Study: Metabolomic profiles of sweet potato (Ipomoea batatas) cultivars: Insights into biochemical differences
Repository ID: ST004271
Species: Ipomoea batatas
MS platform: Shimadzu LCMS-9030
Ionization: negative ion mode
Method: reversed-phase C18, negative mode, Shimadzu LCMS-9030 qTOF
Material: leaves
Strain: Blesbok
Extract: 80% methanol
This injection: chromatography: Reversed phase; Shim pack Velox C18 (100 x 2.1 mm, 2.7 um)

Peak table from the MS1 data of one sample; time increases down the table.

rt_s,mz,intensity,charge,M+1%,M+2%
209,353.196,1.6e3,-,-,-
209,447.188,1.5e3,-,-,-
209,636.141,9.0e2,-,-,-
209,395.040,8.5e2,-,-,-
209,826.216,1.2e3,-,-,-
209,909.220,9.2e2,-,-,-
209,655.113,1.0e3,-,-,-
210,515.122,2.0e3,1,36,-
210,625.143,2.4e3,1,37,-
210,924.233,2.1e3,1,45,-
210,765.230,2.1e3,1,49,-
210,903.248,1.6e3,-,-,-
210,861.190,1.5e3,-,-,-
210,305.640,1.3e3,-,-,-
210,305.542,1.1e3,-,-,-
210,363.076,1.7e3,-,-,-
210,441.162,1.6e3,-,-,-
210,306.220,1.1e3,-,-,-
210,932.223,1.0e3,-,-,-
210,305.376,1.5e3,-,-,-
210,306.198,1.5e3,2,33,-
210,225.062,1.2e3,-,-,-
210,306.299,1.1e3,-,-,-
210,306.367,9.6e2,3,51,-
210,649.099,8.4e2,-,-,-
210,305.350,1.6e3,-,-,-
210,306.344,1.1e3,-,-,-
210,305.846,1.0e3,-,-,-
211,305.274,1.8e3,-,-,-
211,305.414,1.7e3,3,46,-
211,305.721,1.6e3,-,-,-
211,596.286,1.5e3,-,-,-
211,731.159,1.3e3,-,-,-
211,971.246,2.1e3,1,62,46
211,306.176,1.7e3,3,34,-
211,353.317,1.2e3,-,-,-
211,306.258,1.1e3,1,33,-
211,697.116,1.1e3,-,-,-
211,979.238,1.0e3,-,-,-
211,306.587,9.5e2,-,-,-
211,451.061,2.6e3,1,34,-
211,931.220,1.8e3,-,-,-
211,305.295,1.5e3,-,-,-
211,658.157,1.3e3,-,-,-
211,703.132,1.3e3,-,-,-
211,305.968,8.6e2,-,-,-
211,897.142,8.4e2,-,-,-
211,821.200,9.9e2,-,-,-
211,305.322,9.5e2,-,-,-
211,306.320,9.2e2,3,71,-
211,305.619,8.9e2,-,-,-
211,712.078,8.4e2,-,-,-
212,353.539,1.6e3,1,28,-
212,306.155,1.2e3,-,-,-
212,309.074,1.1e3,-,-,-
212,306.239,1.0e3,-,-,-
212,306.280,9.8e2,-,-,-
212,305.605,9.2e2,-,-,-
212,305.439,1.7e3,-,-,-
212,353.408,1.2e3,-,-,-
212,760.097,9.6e2,1,74,-
212,305.593,8.3e2,-,-,-
212,376.074,1.2e3,-,-,-
212,305.279,1.0e3,-,-,-
212,353.556,9.2e2,-,-,-
212,354.277,8.6e2,-,-,-
212,354.325,8.6e2,-,-,-
212,273.008,8.3e2,-,-,-
212,836.185,2.5e3,-,-,-
212,353.300,1.9e3,2,26,-
212,351.072,1.0e3,-,-,-
213,354.232,9.5e2,-,-,-
213,859.175,9.5e2,-,-,-
213,435.070,8.4e2,-,-,-
213,335.078,2.3e3,1,28,-
213,785.155,1.6e3,-,-,-
213,731.169,1.1e3,-,-,-
213,461.162,1.1e3,-,-,-
213,715.172,1.0e3,-,-,-
213,353.585,1.6e3,-,-,-
213,505.158,1.4e3,-,-,-
213,354.187,8.6e2,-,-,-
213,622.127,8.4e2,-,-,-
213,305.193,2.9e3,-,-,-
213,354.208,1.6e3,-,-,-
214,336.109,2.7e3,-,-,-
214,685.124,9.7e2,1,53,-
214,404.150,2.4e3,-,-,-
214,733.142,1.6e3,1,41,-
214,659.204,8.7e2,-,-,-
214,673.182,2.0e3,1,35,-
214,531.239,1.4e3,-,-,-
214,738.170,1.0e3,-,-,-
214,647.182,2.8e3,1,33,-
214,449.204,2.4e3,-,-,-
214,267.067,1.1e3,-,-,-
214,357.061,1.0e3,-,-,-
215,269.082,1.9e3,-,-,-
215,359.077,1.5e3,-,-,-
215,715.131,1.3e3,-,-,-
215,678.159,1.0e3,1,63,-
215,407.169,2.0e3,-,-,-
215,533.229,1.9e3,1,48,-
215,353.175,1.1e3,-,-,-
215,547.111,2.3e3,-,-,-
215,527.051,2.0e3,1,31,-
215,437.147,8.7e2,-,-,-
215,393.039,1.6e3,-,-,-
215,752.242,1.0e3,-,-,-
215,495.127,8.8e2,-,-,-
215,889.185,1.7e3,-,-,-
215,377.125,1.2e3,-,-,-
215,892.203,1.2e3,-,-,-
215,425.055,8.6e2,-,-,-
216,305.175,2.6e3,-,-,-
216,677.156,2.3e3,-,-,-
216,565.157,1.5e3,-,-,-
216,706.171,1.3e3,-,-,-
216,907.194,1.1e3,-,-,-
216,652.166,1.9e3,1,67,-
216,473.131,1.4e3,-,-,-
216,837.371,1.3e3,-,-,-
216,548.113,1.0e3,-,-,-
216,836.372,9.3e2,-,-,-
216,814.226,8.6e2,-,-,-
216,851.209,3.1e3,1,50,-
216,891.199,2.7e3,-,-,-
216,887.225,2.7e3,1,42,-
216,434.606,2.5e3,-,-,-
216,475.145,9.6e2,-,-,-
216,345.099,1.7e3,-,-,-
216,555.111,1.6e3,-,-,-
216,425.167,1.5e3,-,-,-
216,373.094,1.3e3,-,-,-
216,637.179,8.3e2,1,61,-
217,246.077,2.1e3,-,-,-
217,295.083,1.3e3,-,-,-
217,443.156,1.0e3,-,-,-
217,509.130,9.3e2,-,-,-
217,408.165,8.8e2,-,-,-
217,423.132,2.1e3,-,-,-
217,703.154,1.3e3,-,-,-
217,743.185,9.2e2,-,-,-
217,731.279,8.9e2,-,-,-
217,815.169,1.9e3,-,-,-
217,383.099,1.7e3,-,-,-
217,805.132,9.3e2,-,-,-
217,435.097,2.7e3,-,-,-
217,353.202,2.6e3,-,-,-
217,438.138,1.7e3,-,-,-
217,393.177,1.6e3,-,-,-
217,855.212,8.8e2,-,-,-
217,609.146,1.6e3,-,-,-
217,381.083,1.3e3,-,-,-
217,890.188,9.4e2,-,-,-
217,556.117,8.2e2,-,-,-
218,389.088,2.9e3,1,25,-
218,137.024,1.6e3,-,-,-
218,717.145,1.4e3,-,-,-
218,275.076,1.0e3,-,-,-
218,746.238,9.6e2,-,-,-
218,471.117,9.2e2,-,-,-
218,893.205,8.9e2,-,-,-
218,445.095,8.6e2,-,-,-
218,531.273,2.2e3,-,-,-
218,872.224,1.1e3,-,-,-
218,531.407,1.0e3,-,-,-
218,487.126,2.0e3,-,-,-
218,433.209,1.9e3,-,-,-
218,770.209,1.6e3,-,-,-
218,641.117,1.1e3,-,-,-
218,516.124,9.1e2,-,-,-
218,545.147,2.7e3,-,-,-
218,351.129,2.1e3,-,-,-
218,255.124,1.5e3,-,-,-
218,455.099,1.4e3,-,-,-
218,531.711,1.3e3,-,-,-
218,777.263,1.3e3,-,-,-
218,925.229,1.2e3,-,-,-
218,339.051,1.1e3,-,-,-
218,763.245,9.1e2,1,60,-
218,745.236,1.7e3,-,-,-
218,191.019,1.5e3,-,-,-
218,401.144,1.5e3,-,-,-
218,533.270,1.3e3,-,-,-
218,531.359,9.8e2,-,-,-
218,533.292,8.9e2,-,-,-
218,943.283,8.7e2,-,-,-
219,775.341,1.8e3,-,-,-
219,467.160,3.0e3,1,29,-
219,697.169,2.4e3,-,-,-
219,551.178,1.7e3,-,-,-
219,967.239,1.4e3,-,-,-
219,214.109,1.3e3,-,-,-
219,387.385,9.8e2,-,-,-
219,387.702,8.9e2,-,-,-
219,498.605,1.6e3,-,-,-
219,797.323,1.6e3,1,45,-
219,433.599,1.5e3,-,-,-
219,919.258,1.0e3,1,54,-
